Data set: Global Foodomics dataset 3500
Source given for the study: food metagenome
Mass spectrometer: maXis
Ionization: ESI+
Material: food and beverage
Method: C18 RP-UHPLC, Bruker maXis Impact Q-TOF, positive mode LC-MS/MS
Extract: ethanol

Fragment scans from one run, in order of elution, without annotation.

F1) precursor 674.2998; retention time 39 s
large (above 30% of base peak): m/z 245.114
medium (5-30%): m/z 173.129, 430.191, 674.299, 201.122, 316.149, 246.117, 325.103, 359.153, 385.169, 657.270, 431.196, 227.104, 230.073, 474.182
small (below 5%): m/z 171.077, 202.084, 658.276, 128.108, 298.143, 215.098, 341.149

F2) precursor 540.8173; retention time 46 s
large (above 30% of base peak): m/z 540.817
medium (5-30%): m/z 244.132, 476.786, 477.280, 363.738, 86.096, 245.133, 456.291, 116.071

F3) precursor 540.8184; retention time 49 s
large (above 30% of base peak): m/z 540.817
medium (5-30%): m/z 244.131, 369.257, 355.231, 476.788, 185.161, 147.079, 532.807, 419.261, 253.165
small (below 5%): m/z 181.098, 428.294, 213.159, 532.304, 355.730, 477.288, 70.064, 185.124, 185.104, 419.761, 226.109, 261.115

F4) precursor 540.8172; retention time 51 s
large (above 30% of base peak): m/z 540.816
medium (5-30%): m/z 244.130, 185.163, 147.072, 476.789, 355.233
small (below 5%): m/z 369.259, 477.290, 181.100, 112.087, 405.269, 129.101, 410.209, 229.153, 491.279, 456.299, 532.802, 244.100, 354.176, 426.230

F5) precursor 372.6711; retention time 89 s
large (above 30% of base peak): m/z 110.071
medium (5-30%): m/z 84.044, 251.149, 129.066, 362.184, 223.157, 102.055, 234.124, 166.061, 197.105, 111.073, 225.099, 152.082, 334.187, 197.127, 150.059, 356.136, 167.082, 178.131, 363.185
small (below 5%): m/z 240.099, 212.102

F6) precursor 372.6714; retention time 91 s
large (above 30% of base peak): m/z 110.071
medium (5-30%): m/z 84.044, 129.064, 251.150, 225.097, 166.061, 234.123, 102.055, 223.156, 111.074, 362.182, 334.188, 178.133, 152.082, 150.057, 197.128, 240.097, 195.080, 197.103
small (below 5%): m/z 243.110, 133.031, 179.092

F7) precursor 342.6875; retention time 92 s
large (above 30% of base peak): m/z 110.070, 239.115, 173.129, 167.092, 86.097, 195.087, 223.157
medium (5-30%): m/z 166.061, 222.087, 211.119, 221.106, 122.071, 193.109, 150.065, 178.135, 166.097, 204.081, 178.059, 128.105, 111.073, 138.066, 240.113

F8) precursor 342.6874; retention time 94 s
large (above 30% of base peak): m/z 110.071, 239.114, 173.129, 167.092, 195.087, 222.086, 223.155
medium (5-30%): m/z 86.096, 211.119, 122.072, 166.061, 178.135, 221.104, 240.118, 111.073, 166.098, 193.109, 251.153, 128.107, 133.060, 174.130, 150.065

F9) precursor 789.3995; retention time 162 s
large (above 30% of base peak): m/z 217.118, 573.287, 187.145, 789.398, 555.278, 426.234
medium (5-30%): m/z 215.140, 359.156, 444.245, 286.176, 574.290, 355.199, 373.210, 346.161, 442.195, 288.118, 460.204, 556.280, 545.295, 328.154, 212.103, 159.075

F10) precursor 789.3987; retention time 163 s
large (above 30% of base peak): m/z 217.118, 573.288, 789.398, 555.277, 215.139, 426.236, 187.145
medium (5-30%): m/z 574.292, 359.157, 442.192, 286.176, 355.196, 346.160, 460.203, 373.207, 545.292, 444.246, 201.088, 218.120, 212.105, 331.162, 328.149

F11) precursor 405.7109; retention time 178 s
large (above 30% of base peak): m/z 136.075, 244.130
medium (5-30%): m/z 110.071, 147.076, 129.101, 119.050, 147.043, 240.135, 239.148, 70.066, 251.155, 137.077, 130.051, 227.106, 231.126, 246.164, 245.121, 181.098, 91.053, 391.199, 230.140, 238.169

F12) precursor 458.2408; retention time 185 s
large (above 30% of base peak): m/z 201.122, 230.113, 129.101
medium (5-30%): m/z 86.096, 216.133, 345.175, 156.101, 133.060, 202.125, 229.117, 141.102, 183.112, 213.086, 231.115, 181.097, 327.165, 209.092, 240.134
small (below 5%): m/z 286.138, 84.080, 440.249, 184.097

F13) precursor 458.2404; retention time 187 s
large (above 30% of base peak): m/z 201.122, 230.112, 129.101
medium (5-30%): m/z 216.133, 86.096, 345.175, 156.101, 133.060, 202.126, 229.117, 141.101, 213.085, 231.115, 183.111, 327.165, 181.096, 440.248, 286.138, 209.091
small (below 5%): m/z 240.133, 184.096, 84.080

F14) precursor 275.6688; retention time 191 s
large (above 30% of base peak): m/z 136.074, 239.148
medium (5-30%): m/z 185.102, 112.086, 119.047, 91.053, 180.099, 197.127, 70.065, 256.174, 240.151, 115.083, 233.126, 143.080, 137.077, 138.065
small (below 5%): m/z 86.096, 140.079, 72.080, 157.105, 169.132, 107.047

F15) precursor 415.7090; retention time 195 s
large (above 30% of base peak): m/z 272.132, 403.171, 315.174, 375.178
medium (5-30%): m/z 201.085, 200.101, 255.107, 273.135, 404.173, 227.111, 183.147, 84.044, 70.065, 316.178, 213.084, 376.180, 112.085, 183.122, 101.068, 200.150, 188.092, 386.149

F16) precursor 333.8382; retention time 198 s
large (above 30% of base peak): m/z 120.078, 129.100
medium (5-30%): m/z 84.079, 136.073, 103.052, 121.082, 226.114, 165.052, 185.053, 130.103, 209.089
small (below 5%): m/z 200.136, 310.172, 119.047, 123.042, 88.037, 86.095, 182.078, 244.126, 91.053, 139.084, 147.042

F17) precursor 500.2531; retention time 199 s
large (above 30% of base peak): m/z 120.079, 129.099
medium (5-30%): m/z 136.073, 165.052, 244.127, 235.104, 121.082, 243.130, 472.232, 226.114, 310.170, 84.079, 200.136, 182.078, 242.145, 359.149, 263.096, 500.253, 130.104, 323.132, 341.143, 217.093

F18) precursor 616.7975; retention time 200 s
large (above 30% of base peak): m/z 217.114, 323.166
medium (5-30%): m/z 397.159, 269.102, 304.145, 391.167, 298.171, 218.117, 533.299, 226.114, 185.089, 183.146, 360.162, 157.094, 286.134, 305.151, 514.279, 505.304, 70.064, 602.319, 211.141, 398.162

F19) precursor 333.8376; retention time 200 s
large (above 30% of base peak): m/z 120.079, 129.100
medium (5-30%): m/z 84.079, 136.073, 103.052, 226.114, 121.082, 185.052, 165.050, 209.088, 200.135
small (below 5%): m/z 310.169, 182.080, 130.102, 323.128, 123.042, 119.046, 91.052, 139.083, 137.078, 197.161, 184.107

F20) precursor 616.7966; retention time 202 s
large (above 30% of base peak): m/z 217.114, 323.165
medium (5-30%): m/z 397.158, 269.102, 304.145, 391.165, 298.171, 218.118, 226.114, 183.146, 533.299, 305.151, 185.088, 286.134, 70.064, 157.094, 360.162, 505.305, 514.278, 602.319, 211.140, 398.161

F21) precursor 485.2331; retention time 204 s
large (above 30% of base peak): m/z 136.072
medium (5-30%): m/z 181.093, 133.058, 268.134, 275.146, 169.130, 147.040, 137.075, 132.100, 119.046, 320.161, 86.095, 396.191, 292.124
small (below 5%): m/z 285.160, 112.084, 292.170, 197.124, 203.133, 413.219, 476.251, 91.053

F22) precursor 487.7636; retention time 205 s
large (above 30% of base peak): m/z 136.072
medium (5-30%): m/z 181.093, 268.135, 137.075, 169.130, 147.040, 119.046, 132.098, 396.190, 292.123, 285.161
small (below 5%): m/z 197.124, 203.133, 413.217, 112.084, 240.093, 91.052, 399.251, 379.166, 86.095, 453.284, 202.082

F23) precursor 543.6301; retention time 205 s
large (above 30% of base peak): m/z 129.099, 147.073, 130.046
medium (5-30%): m/z 136.072, 200.135, 207.108, 169.130, 268.159, 86.094, 120.078, 84.042, 197.124, 130.103, 84.078, 226.149, 101.068, 157.130, 203.117
small (below 5%): m/z 363.195, 235.103, 187.139, 523.328

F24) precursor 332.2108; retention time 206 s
large (above 30% of base peak): m/z 173.124, 86.094
medium (5-30%): m/z 128.103, 174.128
small (below 5%): m/z 136.072, 84.079, 129.100, 201.119, 132.099, 87.054

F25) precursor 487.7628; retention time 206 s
large (above 30% of base peak): m/z 136.072
medium (5-30%): m/z 181.093, 268.134, 147.041, 169.130, 137.076, 119.046, 132.099, 396.189, 197.123
small (below 5%): m/z 112.083, 292.124, 86.094, 285.159, 203.134, 91.052, 70.063, 240.091, 251.107, 115.083, 413.216, 202.083

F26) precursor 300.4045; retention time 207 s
large (above 30% of base peak): m/z 110.068, 120.077, 211.115
medium (5-30%): m/z 207.118, 228.140, 235.112, 103.051, 185.100, 70.064, 217.105, 169.098, 166.057, 162.097, 286.158, 121.081, 168.111, 86.094, 191.124, 212.117
small (below 5%): m/z 183.103, 111.069, 208.119

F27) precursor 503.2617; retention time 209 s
large (above 30% of base peak): m/z 129.098, 136.072
medium (5-30%): m/z 169.129, 200.134, 132.098, 268.159, 207.108, 233.143, 197.123, 86.094, 84.078, 130.102, 84.042, 101.068, 187.140, 137.075, 486.772, 70.064
small (below 5%): m/z 215.134, 185.088, 235.102, 226.149

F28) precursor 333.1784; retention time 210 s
large (above 30% of base peak): m/z 110.068, 129.098, 86.094, 263.132, 176.114
medium (5-30%): m/z 120.077, 198.083, 84.042, 84.078, 226.112, 181.054, 70.063, 166.056, 226.075, 235.113, 209.085, 234.116, 221.134, 251.144, 154.093, 207.144, 173.124

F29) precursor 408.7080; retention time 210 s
large (above 30% of base peak): m/z 129.098, 158.096, 203.116, 226.149
medium (5-30%): m/z 231.115, 110.068, 84.078, 120.077, 104.050, 310.169, 266.154, 155.089, 70.064, 136.072, 232.119, 338.196, 204.116, 352.189, 293.143, 130.101, 345.195, 377.186

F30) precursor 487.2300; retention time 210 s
large (above 30% of base peak): m/z 136.072
medium (5-30%): m/z 129.099, 147.041, 292.122, 119.046, 181.091, 407.181, 226.113, 390.157, 137.075, 239.145, 198.118, 240.127, 293.107, 120.076, 165.050, 245.125
small (below 5%): m/z 182.075, 387.191, 101.068, 91.051, 247.100

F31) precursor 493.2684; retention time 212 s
large (above 30% of base peak): m/z 215.133, 203.098, 226.149, 86.094, 129.098, 243.127, 231.091, 120.061, 159.086, 216.094, 285.113
medium (5-30%): m/z 102.052, 303.121, 173.123, 136.072, 199.067, 169.092, 233.144, 313.178, 187.139, 318.123, 101.068

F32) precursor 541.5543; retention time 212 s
large (above 30% of base peak): m/z 226.148, 129.099, 244.123, 451.219, 226.114, 183.143, 216.092, 147.072, 524.308, 425.238, 354.204, 101.067, 84.042, 70.064, 212.098, 105.063, 368.144
medium (5-30%): m/z 129.062, 535.347, 438.296, 240.092, 258.100

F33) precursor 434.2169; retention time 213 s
large (above 30% of base peak): m/z 129.098, 157.092, 205.095, 226.148, 110.067, 120.076, 231.116
medium (5-30%): m/z 136.071, 263.131, 203.116, 70.064, 310.167, 407.214, 158.096, 266.154, 84.078, 233.087, 217.127, 101.068, 166.056, 104.050, 139.086

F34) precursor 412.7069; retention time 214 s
large (above 30% of base peak): m/z 159.087, 136.071, 129.098, 165.049
medium (5-30%): m/z 84.078, 130.061, 182.075, 132.076, 183.145, 123.040, 160.089, 137.075, 147.041, 170.055, 167.113, 119.045, 142.062, 144.076, 187.082, 141.099, 225.133, 351.121

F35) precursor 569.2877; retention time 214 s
large (above 30% of base peak): m/z 136.071, 357.202
medium (5-30%): m/z 226.111, 299.129, 186.117, 137.074, 260.152, 242.142, 198.117, 243.127, 340.177, 358.205, 169.128, 197.122
small (below 5%): m/z 268.133, 300.133, 132.097, 413.212, 555.343, 115.083, 327.123, 203.132

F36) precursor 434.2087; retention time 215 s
large (above 30% of base peak): m/z 110.067, 129.097, 263.129
medium (5-30%): m/z 176.112, 136.070, 70.063, 226.112, 120.076, 84.078, 166.055, 337.140, 264.133, 251.143, 207.144, 235.113, 289.147, 355.151, 181.055, 157.091, 244.122, 223.148, 226.145

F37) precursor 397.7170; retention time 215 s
large (above 30% of base peak): m/z 396.186, 132.097, 379.160, 368.194
medium (5-30%): m/z 169.128, 86.093, 240.090, 112.083, 136.071, 115.083, 110.067, 129.061, 70.063, 207.118, 211.112, 362.136, 268.130, 212.097, 325.226, 137.073, 380.161, 84.041

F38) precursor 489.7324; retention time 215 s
large (above 30% of base peak): m/z 187.101, 382.688
medium (5-30%): m/z 142.081, 383.189, 244.085, 188.105, 136.071, 217.075, 226.075, 189.081, 434.226, 70.063, 356.146, 127.083, 373.171, 129.097, 157.091, 451.254, 269.118, 470.221, 275.140, 199.065

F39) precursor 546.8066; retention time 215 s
large (above 30% of base peak): m/z 244.121, 147.071, 226.147
medium (5-30%): m/z 216.091, 245.124, 325.213, 540.298, 438.294, 227.095, 105.062, 129.098, 130.045, 227.151, 70.063
small (below 5%): m/z 535.344, 353.208, 181.054, 422.263, 369.238, 522.288, 521.327, 307.203

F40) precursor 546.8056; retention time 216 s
large (above 30% of base peak): m/z 244.121, 147.071, 226.147
medium (5-30%): m/z 216.090, 245.123, 325.212, 540.296, 438.293, 227.094, 129.097, 130.044, 105.062
small (below 5%): m/z 70.063, 227.150, 353.207, 422.262, 535.343, 181.054, 410.299, 369.238, 439.295, 307.203

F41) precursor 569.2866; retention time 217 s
large (above 30% of base peak): m/z 136.070, 357.200, 226.110
medium (5-30%): m/z 186.117, 299.130, 260.152, 243.127, 198.117, 242.142, 358.203, 340.178, 137.073, 197.122, 132.097, 115.082, 169.090, 169.127, 214.109, 268.131
small (below 5%): m/z 227.111, 327.123, 70.063

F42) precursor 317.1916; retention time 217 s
large (above 30% of base peak): m/z 129.098, 84.078, 136.071, 247.135
medium (5-30%): m/z 70.063, 86.093, 229.147, 264.163, 197.157, 202.115, 274.146, 181.126, 292.155, 130.100, 275.131, 156.133, 107.044, 127.081, 236.166, 121.060
small (below 5%): m/z 248.138, 309.181

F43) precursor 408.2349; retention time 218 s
large (above 30% of base peak): m/z 86.093, 199.173
medium (5-30%): m/z 136.070, 182.074, 295.155, 165.048, 227.167, 87.096, 200.176
small (below 5%): m/z 147.039, 129.097, 183.077, 123.040, 296.159

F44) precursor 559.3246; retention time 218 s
large (above 30% of base peak): m/z 199.173, 202.075, 86.093, 227.167, 316.139, 270.135, 263.130, 333.165
medium (5-30%): m/z 246.136, 215.131, 429.220, 200.176, 157.055, 229.111, 314.196, 185.048, 212.084, 129.097, 197.121, 174.080, 298.129, 110.067

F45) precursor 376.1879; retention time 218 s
large (above 30% of base peak): m/z 110.067, 263.129, 129.097, 197.121, 84.041, 86.093
medium (5-30%): m/z 176.112, 226.111, 120.076, 84.078, 166.055, 251.141, 70.062, 244.120, 235.111, 337.139, 181.054, 102.051, 264.132, 209.086, 101.067, 354.165

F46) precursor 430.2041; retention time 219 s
large (above 30% of base peak): m/z 110.067, 263.130, 129.097, 293.140, 197.120
medium (5-30%): m/z 70.062, 264.131, 176.111, 86.093, 251.142, 136.073, 235.111, 192.062, 221.133, 84.041, 102.052, 164.101, 382.173, 120.077, 246.091, 101.067, 215.129

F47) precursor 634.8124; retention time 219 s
large (above 30% of base peak): m/z 133.055, 136.070, 185.158, 86.093, 456.277
medium (5-30%): m/z 143.113, 213.152, 246.136, 619.334, 227.105, 591.339, 512.248, 171.106, 457.280, 512.749, 229.109, 185.085, 439.251, 405.161, 202.111, 340.187, 620.336

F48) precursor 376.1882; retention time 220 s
large (above 30% of base peak): m/z 110.067, 129.097, 263.129, 86.094, 84.041, 197.122
medium (5-30%): m/z 176.111, 226.110, 120.076, 84.078, 70.063, 235.111, 251.140, 166.055, 244.122, 264.131, 101.067, 181.054, 215.131, 198.081, 102.051, 337.138

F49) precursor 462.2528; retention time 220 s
large (above 30% of base peak): m/z 229.146, 226.147, 129.097, 132.072, 226.074, 243.101, 339.228, 187.137
medium (5-30%): m/z 306.134, 209.049, 453.264, 340.187, 181.054, 230.149, 323.160, 115.045, 70.063, 270.172, 227.150, 87.052, 217.074, 323.088

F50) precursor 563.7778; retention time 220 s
large (above 30% of base peak): m/z 263.129, 215.131, 129.097, 197.121
medium (5-30%): m/z 110.066, 86.093, 102.051, 563.776, 264.134, 244.084, 101.067, 382.172, 554.775, 466.260, 400.181, 84.077, 244.120, 235.112, 226.147, 467.246, 434.211, 468.243

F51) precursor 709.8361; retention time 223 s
large (above 30% of base peak): m/z 217.114
medium (5-30%): m/z 304.146, 583.238, 323.165, 455.180, 514.279, 298.169, 266.121, 620.329, 185.090, 584.235, 218.116, 533.302, 453.200, 501.728, 157.094, 472.205, 183.147, 286.136, 709.840, 226.114, 602.312

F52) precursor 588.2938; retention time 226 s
large (above 30% of base peak): m/z 263.135, 169.131, 197.125, 326.166
medium (5-30%): m/z 166.084, 588.294, 209.089, 264.138, 181.094, 327.169, 374.165, 392.176, 198.128, 170.133, 70.064, 120.079
small (below 5%): m/z 298.172, 423.218, 199.105, 210.092, 229.115, 167.087

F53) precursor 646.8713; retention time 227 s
large (above 30% of base peak): m/z 244.125
medium (5-30%): m/z 147.074, 245.128, 226.151, 173.125, 634.418, 201.120, 227.099
small (below 5%): m/z 438.301, 130.047, 635.421, 325.218, 129.100, 216.094, 398.197, 416.208, 70.064, 535.352

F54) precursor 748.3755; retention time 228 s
large (above 30% of base peak): m/z 328.218, 217.115, 292.125, 197.125, 136.073, 169.131, 421.166
medium (5-30%): m/z 181.094, 457.258, 244.124, 748.379, 670.266, 329.221, 231.167, 304.147, 298.170, 183.147, 275.098, 129.100, 422.166, 617.282, 514.280

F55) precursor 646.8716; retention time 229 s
large (above 30% of base peak): m/z 244.125
medium (5-30%): m/z 147.074, 226.151, 245.128, 173.125, 634.419, 201.120, 227.099, 438.301
small (below 5%): m/z 130.048, 635.422, 325.219, 129.100, 70.064, 216.094, 398.198, 416.208, 535.352, 227.154, 288.152

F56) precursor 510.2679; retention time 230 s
large (above 30% of base peak): m/z 120.077, 166.082, 129.098, 183.144, 477.750, 84.078
medium (5-30%): m/z 412.232, 497.234, 327.231, 237.117, 480.208, 84.042, 478.251, 101.068, 439.751, 200.171, 228.164, 211.139, 226.113, 433.753, 363.166, 412.733

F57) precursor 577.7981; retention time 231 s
large (above 30% of base peak): m/z 136.072, 185.160, 189.118, 132.098
medium (5-30%): m/z 86.094, 143.113, 456.283, 213.153, 227.106, 137.076, 536.255, 185.087, 244.133, 157.093, 72.078, 352.174, 202.111, 221.086, 320.152, 390.166, 428.287, 357.212

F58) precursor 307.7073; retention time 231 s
large (above 30% of base peak): m/z 129.099, 196.139, 84.078, 86.094
medium (5-30%): m/z 224.133, 197.122, 84.041, 260.190, 243.162, 130.102, 129.064, 141.061, 101.103
small (below 5%): m/z 152.104, 147.107, 132.098, 242.183, 130.081, 101.068, 83.057, 113.067, 226.140

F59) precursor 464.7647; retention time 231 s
large (above 30% of base peak): m/z 136.071
medium (5-30%): m/z 129.098, 193.093, 86.094, 137.075, 295.156, 244.092, 226.149, 84.077, 216.095, 119.044, 216.118, 142.119
small (below 5%): m/z 227.106, 226.117, 132.092, 72.078, 245.109, 358.130, 365.131, 243.142, 120.077

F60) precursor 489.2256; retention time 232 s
large (above 30% of base peak): m/z 403.158, 272.123, 166.079, 120.075, 315.164, 375.165
medium (5-30%): m/z 404.161, 255.097, 101.066, 183.141, 237.112, 188.086, 84.040, 386.133, 293.149, 227.103, 273.126, 70.062, 358.138, 155.074, 183.117, 405.157
